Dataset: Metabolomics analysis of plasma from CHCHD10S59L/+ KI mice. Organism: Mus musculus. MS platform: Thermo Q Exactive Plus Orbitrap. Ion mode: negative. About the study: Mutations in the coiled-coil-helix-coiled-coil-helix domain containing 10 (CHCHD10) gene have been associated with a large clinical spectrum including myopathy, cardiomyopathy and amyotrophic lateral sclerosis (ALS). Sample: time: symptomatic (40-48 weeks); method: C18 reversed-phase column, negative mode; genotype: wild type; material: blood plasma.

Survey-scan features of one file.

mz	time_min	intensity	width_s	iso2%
554.719	0.02	6.2e5	1	-
424.784	0.02	4.2e5	2	-
484.790	0.02	2.8e5	5	-
280.869	0.02	2.3e5	5	-
100.904	0.02	1.8e5	2	-
482.790	0.02	1.0e6	2	-
334.864	0.02	9.8e5	5	-
408.789	0.02	8.7e5	2	-
335.862	0.02	7.4e5	4	-
298.835	0.02	6.5e5	6	-
321.873	0.02	5.5e5	6	-
262.859	0.02	4.9e5	3	-
498.785	0.02	4.8e5	3	-
306.869	0.02	4.7e5	2	-
453.787	0.02	4.6e5	6	-
349.868	0.02	4.3e5	8	-
386.842	0.02	3.0e5	6	-
421.798	0.02	2.1e5	5	-
340.837	0.02	2.1e5	5	-
481.793	0.02	2.0e5	2	-
324.835	0.02	2.0e5	5	-
300.832	0.02	2.0e5	5	-
160.841	0.13	6.2e5	13	-
136.871	0.15	1.8e5	16	-
162.838	0.16	5.9e5	13	-
164.835	0.16	1.9e5	13	-
145.941	0.20	2.8e5	18	-
146.923	0.24	1.8e5	12	-
170.832	0.26	4.6e5	16	-
118.926	0.26	3.3e5	2	-
168.835	0.26	3.0e5	16	-
172.829	0.26	2.2e5	17	-
290.854	0.29	2.8e5	10	-
117.918	0.32	2.5e5	2	-
173.925	0.33	5.9e5	9	-
92.928	0.34	3.0e5	4	-
163.897	0.34	2.2e5	6	-
136.891	0.35	3.8e5	22	-
257.857	0.36	2.9e5	21	-
135.894	0.36	1.8e5	21	-
205.839	0.36	2.4e5	25	-
158.892	0.38	1.9e5	26	-
199.850	0.39	1.8e5	19	-
160.892	0.39	3.2e5	27	-
161.893	0.40	2.1e5	25	-
119.034	0.41	3.8e5	7	-
118.932	0.43	3.7e5	10	-
285.909	0.43	3.2e5	22	-
348.860	0.44	2.8e5	23	-
156.894	0.44	2.9e5	27	-
208.935	0.45	2.3e5	19	-
100.925	0.46	2.4e5	14	-
162.893	0.46	5.0e5	27	-
189.850	0.46	4.6e5	20	-
164.895	0.46	2.1e5	23	-
200.858	0.49	2.1e5	16	-
306.860	0.49	1.8e5	22	-
205.935	0.50	5.1e5	23	-
192.928	0.50	4.8e5	31	-
179.936	0.51	6.1e5	23	-
324.859	0.51	5.4e5	19	-
117.918	0.51	4.5e5	13	-
92.928	0.51	3.2e5	15	-
118.932	0.52	4.3e5	12	-
194.924	0.52	2.0e5	30	-
209.935	0.52	1.7e5	19	-
216.853	0.53	4.2e5	20	14
311.834	0.53	2.5e5	18	-
237.930	0.54	2.1e5	23	-
100.925	0.54	2.0e5	1	-
218.853	0.54	2.8e5	19	-
257.914	0.54	2.3e5	21	-
217.861	0.55	3.7e5	18	-
287.776	0.55	2.9e5	15	-
241.883	0.55	2.0e5	20	-
68.994	0.55	6.2e5	6	-
259.856	0.55	4.4e5	18	-
381.787	0.55	2.7e5	17	-
187.850	0.55	1.8e5	18	-
203.845	0.57	1.9e5	17	-
233.856	0.57	4.0e5	17	-
353.856	0.57	3.2e5	17	-
500.785	0.57	2.8e5	17	-
315.864	0.58	2.2e5	23	-
191.846	0.58	1.9e5	18	-
378.779	0.58	1.0e6	16	-
469.782	0.58	2.3e5	15	-
224.861	0.58	1.9e5	21	-
342.825	0.59	3.2e5	19	-
251.822	0.59	2.4e5	18	-
467.712	0.59	1.9e5	12	-
356.831	0.59	2.7e5	18	-
113.023	0.59	2.2e5	5	-
441.787	0.59	1.8e5	12	-
309.857	0.59	1.1e6	20	-
68.994	0.59	6.2e5	5	-
163.941	0.59	6.1e5	23	-
262.851	0.59	5.4e5	17	-
146.923	0.59	2.8e5	24	-
100.925	0.59	2.7e5	8	-
